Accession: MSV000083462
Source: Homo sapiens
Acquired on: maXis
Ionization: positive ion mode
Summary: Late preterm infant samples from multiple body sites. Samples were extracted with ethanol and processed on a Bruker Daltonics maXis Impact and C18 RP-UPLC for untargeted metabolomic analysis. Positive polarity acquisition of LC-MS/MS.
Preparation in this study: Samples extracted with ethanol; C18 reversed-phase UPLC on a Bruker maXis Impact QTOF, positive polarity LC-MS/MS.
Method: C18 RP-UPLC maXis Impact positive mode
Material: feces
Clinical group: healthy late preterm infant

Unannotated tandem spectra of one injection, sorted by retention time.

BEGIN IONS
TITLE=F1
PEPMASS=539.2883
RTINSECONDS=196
539.2880 100
181.0565 69
283.1631 14
337.1164 13
481.2835 11
537.3113 10
281.1469 9
338.1224 9
123.0453 7
536.1686 6
182.0568 6
343.1192 5
249.1193 5
313.1553 5
END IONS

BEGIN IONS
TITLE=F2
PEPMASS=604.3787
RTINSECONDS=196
133.0910 100
89.0631 54
587.3502 52
155.0760 45
177.1191 34
111.0487 25
173.0881 24
365.1481 24
99.0486 24
87.0473 18
305.1729 16
337.1194 16
588.3540 16
137.0646 14
END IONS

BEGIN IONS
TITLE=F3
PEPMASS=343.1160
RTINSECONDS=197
181.0562 100
163.0811 19
105.0380 18
140.0524 10
153.0611 7
182.0595 7
155.0756 4
END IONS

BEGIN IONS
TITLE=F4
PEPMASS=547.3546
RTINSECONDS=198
133.0910 100
89.0636 76
177.1184 33
337.1185 24
285.1414 8
87.0479 6
134.0932 6
90.0668 5
338.1216 5
131.0756 5
221.1460 4
233.0867 4
END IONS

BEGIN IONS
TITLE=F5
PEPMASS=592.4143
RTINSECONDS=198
133.0910 100
592.4152 69
89.0635 60
177.1189 56
547.3549 40
337.1186 17
548.3617 11
221.1456 8
134.0959 6
181.0585 6
131.0754 5
307.1632 5
279.1297 5
503.3225 5
END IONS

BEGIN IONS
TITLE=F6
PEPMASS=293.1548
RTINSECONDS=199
293.1548 100
251.0907 88
207.0611 73
277.1071 50
233.0777 48
161.0703 39
271.1418 36
181.0455 32
163.0348 31
183.0855 25
249.1260 24
227.1145 21
218.1099 19
189.0506 19
END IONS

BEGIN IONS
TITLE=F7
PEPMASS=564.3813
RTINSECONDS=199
133.0908 100
89.0633 72
177.1192 36
547.3536 15
267.1667 14
319.1171 10
87.0475 9
337.1160 8
323.1587 7
221.1458 6
321.1427 5
134.0931 5
548.3597 5
90.0672 5
END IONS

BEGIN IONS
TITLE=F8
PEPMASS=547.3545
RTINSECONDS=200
337.1173 100
133.0906 50
319.1190 47
89.0635 41
267.1666 34
338.1225 26
301.1039 23
307.1635 19
177.1189 16
233.0871 16
545.2870 15
285.1432 12
263.0861 11
245.0811 9
END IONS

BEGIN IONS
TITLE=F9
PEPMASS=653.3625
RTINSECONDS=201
653.3623 100
337.1181 30
338.1202 5
END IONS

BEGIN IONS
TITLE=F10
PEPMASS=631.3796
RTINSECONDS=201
629.3422 100
133.0912 55
89.0636 33
111.0489 15
181.0552 15
125.0657 15
177.1172 14
155.0750 13
99.0470 11
87.0478 10
337.1195 9
137.0667 8
321.1400 8
629.2622 8
END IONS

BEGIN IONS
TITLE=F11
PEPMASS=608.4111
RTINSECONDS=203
133.0912 100
89.0636 55
177.1192 43
591.3834 23
267.1672 16
608.4121 9
221.1468 8
134.0950 8
592.3860 7
87.0483 6
175.1039 5
131.0757 5
178.1226 4
265.1757 3
END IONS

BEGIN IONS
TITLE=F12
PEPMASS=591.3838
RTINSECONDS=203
133.0909 100
89.0635 70
177.1191 32
87.0479 9
131.0752 6
221.1464 5
134.0959 5
175.1021 4
90.0674 4
267.1680 4
END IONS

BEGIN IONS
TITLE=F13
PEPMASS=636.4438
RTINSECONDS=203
133.0909 100
636.4422 80
177.1189 46
89.0639 45
591.3854 36
221.1488 10
267.1682 10
592.3842 8
301.1429 7
309.2050 7
134.0956 6
337.1172 6
175.1012 6
397.1269 6
END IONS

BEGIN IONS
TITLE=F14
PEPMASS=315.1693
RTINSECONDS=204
149.0655 100
105.0377 35
315.1682 13
150.0686 9
251.0903 7
207.0613 6
293.1554 5
233.0801 4
277.1074 4
161.0713 4
106.0411 3
END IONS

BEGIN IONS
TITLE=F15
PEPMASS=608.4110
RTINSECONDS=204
133.0909 100
267.1679 92
89.0635 69
177.1191 41
591.3840 21
365.1532 15
268.1707 13
134.0945 8
103.0432 8
608.4100 8
484.3275 8
221.1472 7
87.0474 7
131.0757 6
END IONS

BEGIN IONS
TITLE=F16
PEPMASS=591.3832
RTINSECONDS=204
133.0909 100
89.0634 67
177.1191 39
267.1670 21
319.1209 15
351.1904 12
287.1185 9
337.1169 9
329.1703 9
365.1562 8
285.1429 7
275.1024 7
326.2169 7
134.0921 6
END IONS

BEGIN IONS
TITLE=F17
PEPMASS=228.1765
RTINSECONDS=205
151.1180 100
109.1051 76
123.0847 72
107.0897 61
133.1063 45
125.1010 40
95.0897 35
149.1385 30
105.0736 30
97.0690 30
93.0734 27
121.1068 25
99.0480 23
81.0731 22
END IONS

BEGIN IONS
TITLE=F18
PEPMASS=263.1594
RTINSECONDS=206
125.1012 100
97.1050 86
107.0893 34
83.0892 33
189.1195 31
171.1076 29
227.1361 27
81.0732 15
135.0853 13
245.1470 11
79.0572 11
153.0963 11
123.0861 6
117.0745 6
END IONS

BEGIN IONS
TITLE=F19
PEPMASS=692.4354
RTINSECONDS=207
133.0913 100
89.0637 53
675.4120 43
155.0767 35
177.1192 31
692.4332 18
131.0753 16
173.0869 16
99.0480 14
87.0477 14
111.0481 14
676.4132 13
217.1158 10
221.1460 10
END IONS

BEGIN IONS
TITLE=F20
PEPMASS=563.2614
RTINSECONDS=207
319.1190 100
247.1046 40
301.1080 35
337.1188 23
263.0893 20
245.0790 13
320.1213 12
563.2610 8
267.1671 7
321.1378 7
285.1402 6
307.1648 5
248.1059 4
337.1806 4
END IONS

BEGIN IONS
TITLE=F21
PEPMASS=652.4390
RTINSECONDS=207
133.0911 100
89.0636 55
177.1189 43
337.1186 39
635.4125 23
652.4402 14
221.1476 10
338.1218 8
134.0944 7
636.4159 7
87.0482 7
175.1028 5
265.1754 5
131.0757 4
END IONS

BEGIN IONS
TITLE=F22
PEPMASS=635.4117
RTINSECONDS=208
133.0911 100
89.0636 63
177.1190 33
87.0475 10
175.1030 7
131.0757 6
337.1176 6
221.1464 6
134.0950 5
321.1413 5
291.1316 5
323.1578 4
90.0665 4
END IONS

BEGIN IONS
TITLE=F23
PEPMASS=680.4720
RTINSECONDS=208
365.1508 100
337.1173 50
133.0907 34
680.4716 30
366.1536 23
89.0635 19
177.1192 13
635.4125 10
338.1204 10
451.1783 6
367.1564 5
367.2259 5
131.0762 4
367.1891 4
END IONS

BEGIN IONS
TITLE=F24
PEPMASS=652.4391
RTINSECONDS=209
337.1182 100
133.0910 36
89.0636 22
338.1227 20
177.1194 15
635.4144 6
307.1646 6
339.1235 3
103.0430 3
221.1477 3
END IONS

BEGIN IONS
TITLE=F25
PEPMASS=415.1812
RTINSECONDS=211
263.0908 100
245.0793 87
227.0677 25
264.0939 10
246.0837 9
281.1020 7
415.1805 7
173.0652 6
209.0572 6
205.0943 5
217.0930 5
189.0513 4
228.0717 4
167.0773 3
END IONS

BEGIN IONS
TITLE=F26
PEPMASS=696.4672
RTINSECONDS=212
133.0912 100
177.1193 51
89.0635 50
679.4395 26
696.4686 20
221.1470 12
680.4438 8
134.0943 8
175.1026 7
131.0756 6
87.0479 6
265.1755 5
178.1230 4
309.2027 4
END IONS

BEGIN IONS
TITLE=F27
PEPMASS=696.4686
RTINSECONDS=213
133.0911 100
89.0638 47
177.1192 42
679.4418 23
696.4687 16
221.1475 10
134.0949 8
680.4465 7
175.1041 6
87.0478 6
131.0743 5
511.2441 5
265.1757 5
178.1227 4
END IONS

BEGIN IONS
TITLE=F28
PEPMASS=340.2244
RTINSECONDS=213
105.0381 100
163.0814 100
89.0641 59
133.0919 31
267.1677 23
73.0316 22
181.0556 22
338.1240 16
80.0594 12
102.0726 12
263.0919 10
107.0733 10
124.0832 9
147.0514 9
END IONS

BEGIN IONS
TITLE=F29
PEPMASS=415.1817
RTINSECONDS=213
263.0910 100
245.0798 90
227.0680 25
246.0832 10
264.0941 8
209.0561 7
281.1024 5
189.0502 5
415.1807 4
171.0390 3
END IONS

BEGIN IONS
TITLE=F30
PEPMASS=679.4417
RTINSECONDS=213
365.1516 100
337.1170 49
133.0913 31
89.0639 27
366.1550 24
338.1244 9
177.1178 9
307.1655 8
395.2194 8
365.2074 7
367.1550 5
367.2234 5
309.1801 4
367.1885 4
END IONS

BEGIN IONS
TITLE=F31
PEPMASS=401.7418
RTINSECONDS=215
305.1694 100
207.0624 98
233.0829 97
111.0497 89
99.0483 87
161.0706 84
379.1968 82
133.0948 81
393.2265 79
87.0474 77
167.0776 76
245.0810 72
251.0887 71
89.0625 70
END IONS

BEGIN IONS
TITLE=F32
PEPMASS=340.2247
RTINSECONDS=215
163.0813 100
105.0390 79
181.0582 28
321.2291 18
338.1223 14
303.2203 8
338.2058 7
309.1112 7
249.1602 6
131.0880 6
95.0541 6
107.0542 5
106.0683 5
121.0721 5
END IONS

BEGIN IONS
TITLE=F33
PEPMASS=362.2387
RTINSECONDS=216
89.0638 100
133.0906 63
163.0821 37
73.0326 36
105.0375 23
80.0586 22
102.0723 20
177.1194 15
58.0459 12
124.0841 12
87.0480 12
107.0546 8
342.1834 5
134.0936 5
END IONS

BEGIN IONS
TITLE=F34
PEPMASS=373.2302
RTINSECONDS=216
89.0638 100
133.0914 73
177.1188 28
149.0661 21
80.0590 12
73.0332 12
102.0723 10
87.0484 9
135.1214 9
193.1656 9
109.1057 6
175.1581 6
211.1768 6
124.0854 6
END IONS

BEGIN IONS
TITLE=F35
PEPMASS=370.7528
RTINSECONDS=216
89.0639 100
133.0917 76
102.0721 28
177.1186 25
73.0326 20
124.0859 16
80.0589 14
151.0687 11
87.0477 10
111.0799 9
149.0659 7
368.2289 6
135.1218 5
225.0508 4
END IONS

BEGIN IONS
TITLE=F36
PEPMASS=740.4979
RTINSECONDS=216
133.0915 100
177.1197 46
89.0639 44
740.4979 22
723.4705 22
498.2229 14
268.1080 12
221.1481 9
724.4717 9
498.7266 8
175.1032 7
87.0482 6
265.1750 6
131.0757 6
END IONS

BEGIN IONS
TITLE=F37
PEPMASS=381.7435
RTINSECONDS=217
89.0640 100
133.0915 95
251.0909 76
359.1991 58
240.1235 55
177.1194 55
107.0528 53
277.1065 48
207.0611 46
233.0797 46
218.1096 29
321.1360 28
365.1638 23
161.0729 23
END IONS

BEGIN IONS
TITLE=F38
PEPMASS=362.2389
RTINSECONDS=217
163.0825 100
105.0378 74
273.1344 66
89.0637 56
73.0316 34
301.1310 24
283.1233 23
199.1328 18
255.1225 17
227.1245 16
133.0907 16
200.1042 14
164.0842 13
107.0537 13
END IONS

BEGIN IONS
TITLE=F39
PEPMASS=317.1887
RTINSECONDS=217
149.0658 100
107.0537 70
105.0382 34
133.0704 18
150.0694 10
147.0868 7
108.0569 6
187.1192 6
106.0411 4
145.0711 4
161.1038 4
END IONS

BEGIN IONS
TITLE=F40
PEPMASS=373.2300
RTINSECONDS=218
158.1248 100
83.0534 53
149.0660 44
116.1133 32
116.0767 24
89.0641 23
133.0920 20
186.1568 15
98.1014 11
105.0365 10
283.1063 9
137.0655 9
177.1191 9
371.2194 8
END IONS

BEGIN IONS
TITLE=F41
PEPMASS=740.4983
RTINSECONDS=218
133.0917 100
89.0637 60
177.1192 39
740.4938 26
501.2302 26
723.4688 18
87.0476 14
181.0582 12
265.1770 11
221.1461 11
183.1445 10
107.0555 9
724.4761 8
103.0430 7
END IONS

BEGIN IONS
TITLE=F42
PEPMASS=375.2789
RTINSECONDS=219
158.1246 100
83.0533 52
116.1121 49
116.0758 24
98.1010 17
72.0855 10
186.1575 7
159.1271 7
113.0654 6
127.0805 6
149.0657 5
115.0802 5
84.0564 4
117.1150 4
END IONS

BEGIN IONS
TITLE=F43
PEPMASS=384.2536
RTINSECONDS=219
89.0639 100
133.0920 63
102.0719 27
73.0327 24
80.0590 22
177.1187 22
124.0858 15
58.0450 6
131.0765 6
87.0476 6
115.0809 4
90.0674 4
365.2598 3
105.0736 3
END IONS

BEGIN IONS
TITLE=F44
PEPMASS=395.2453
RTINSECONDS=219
89.0636 100
133.0915 93
177.1193 39
102.0731 18
80.0580 12
87.0487 12
73.0324 10
144.0834 9
124.0868 8
393.2076 7
221.1489 7
134.0940 7
204.1093 5
131.0767 4
END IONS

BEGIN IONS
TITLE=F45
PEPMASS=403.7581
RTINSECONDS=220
133.0918 100
89.0639 85
177.1191 44
381.2118 40
251.0904 40
277.1069 37
207.0636 31
240.1230 26
196.0938 22
233.0793 21
144.0840 20
218.1086 17
321.1354 14
87.0485 14
END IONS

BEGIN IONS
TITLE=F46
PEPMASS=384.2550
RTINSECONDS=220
89.0640 100
133.0916 49
73.0336 24
102.0726 22
124.0868 17
215.0345 13
80.0598 12
58.0468 10
87.0483 9
105.0378 9
177.1199 8
282.0914 8
365.2614 8
149.0699 7
END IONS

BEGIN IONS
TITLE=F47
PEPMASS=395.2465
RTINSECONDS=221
133.0929 100
89.0645 87
177.1200 45
102.0734 30
149.0656 21
87.0471 19
393.1919 17
285.0810 15
211.1543 12
80.0585 12
267.0681 11
160.1183 11
144.0857 11
105.0359 11
END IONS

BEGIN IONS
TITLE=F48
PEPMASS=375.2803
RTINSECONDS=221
158.1250 100
149.0668 68
83.0536 66
116.1122 55
116.0758 23
105.0376 22
285.0754 17
98.1008 17
72.0844 14
186.1562 13
159.1269 10
267.0659 9
215.0322 9
125.1042 9
END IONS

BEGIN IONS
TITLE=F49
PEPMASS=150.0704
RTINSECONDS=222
105.0402 100
95.0541 28
77.0433 22
106.0434 8
END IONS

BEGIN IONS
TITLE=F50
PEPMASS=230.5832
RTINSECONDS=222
105.0391 100
215.0333 72
149.0672 51
197.0219 45
179.0107 23
95.0544 11
160.9989 11
106.0422 9
150.0702 7
77.0437 6
216.0372 5
163.0361 5
198.0258 4
181.0476 3
END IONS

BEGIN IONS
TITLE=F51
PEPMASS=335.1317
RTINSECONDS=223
230.0817 100
105.0389 87
215.0333 57
285.0789 52
197.0221 36
267.0675 35
163.0358 21
179.0105 21
149.0670 21
181.0471 16
207.0640 14
225.0757 10
160.9992 9
145.0245 8
END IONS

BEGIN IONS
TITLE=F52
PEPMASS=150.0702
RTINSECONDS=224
105.0401 100
95.0539 30
77.0431 23
106.0437 8
END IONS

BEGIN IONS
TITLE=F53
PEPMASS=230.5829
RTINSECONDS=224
105.0390 100
215.0331 77
197.0219 52
149.0668 51
179.0104 31
160.9988 15
95.0539 13
106.0422 12
77.0429 9
150.0710 7
216.0364 7
163.0361 6
198.0255 6
181.0470 4
END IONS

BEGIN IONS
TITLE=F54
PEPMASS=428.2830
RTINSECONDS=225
89.0641 100
133.0921 78
73.0334 28
80.0591 22
177.1206 21
102.0728 20
124.0874 16
87.0486 16
105.0377 12
233.0882 12
425.2431 9
149.0668 8
229.0558 8
215.0321 6
END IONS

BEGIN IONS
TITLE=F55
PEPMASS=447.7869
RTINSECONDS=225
133.0923 100
89.0643 68
177.1197 53
233.0867 26
425.2440 23
251.0903 19
234.0913 17
277.1068 15
102.0730 14
235.0954 14
144.0826 13
240.1241 12
221.1490 11
321.1380 11
END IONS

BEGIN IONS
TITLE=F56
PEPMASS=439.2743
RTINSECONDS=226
233.0892 100
133.0919 59
89.0643 54
177.1199 23
102.0722 10
124.0865 8
73.0332 8
144.0834 6
437.2710 6
87.0486 5
221.1493 5
80.0591 5
234.0926 4
105.0373 4
END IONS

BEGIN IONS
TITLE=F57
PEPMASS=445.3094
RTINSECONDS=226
233.0891 100
133.0921 15
89.0642 13
234.0923 11
177.1200 8
425.2434 4
251.0910 3
END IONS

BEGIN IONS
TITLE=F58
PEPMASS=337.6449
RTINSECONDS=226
160.0501 100
106.0697 68
114.0428 55
174.0659 25
201.0752 23
321.2339 19
128.0582 19
215.0331 16
132.0861 16
87.0314 15
173.0789 15
146.0661 15
175.0946 14
105.0389 13
END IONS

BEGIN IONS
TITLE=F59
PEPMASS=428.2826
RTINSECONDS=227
89.0642 100
133.0924 62
73.0332 32
102.0728 25
80.0585 16
87.0492 15
233.0883 15
177.1204 13
124.0881 7
425.2728 6
105.0387 6
111.0799 6
149.0659 6
58.0474 6
END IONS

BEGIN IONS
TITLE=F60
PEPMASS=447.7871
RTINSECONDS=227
133.0920 100
89.0641 76
177.1192 34
233.0859 25
251.0906 19
277.1087 18
425.2426 15
289.1170 15
234.0924 14
218.1067 14
240.1220 13
155.1051 12
102.0713 11
174.0804 11
END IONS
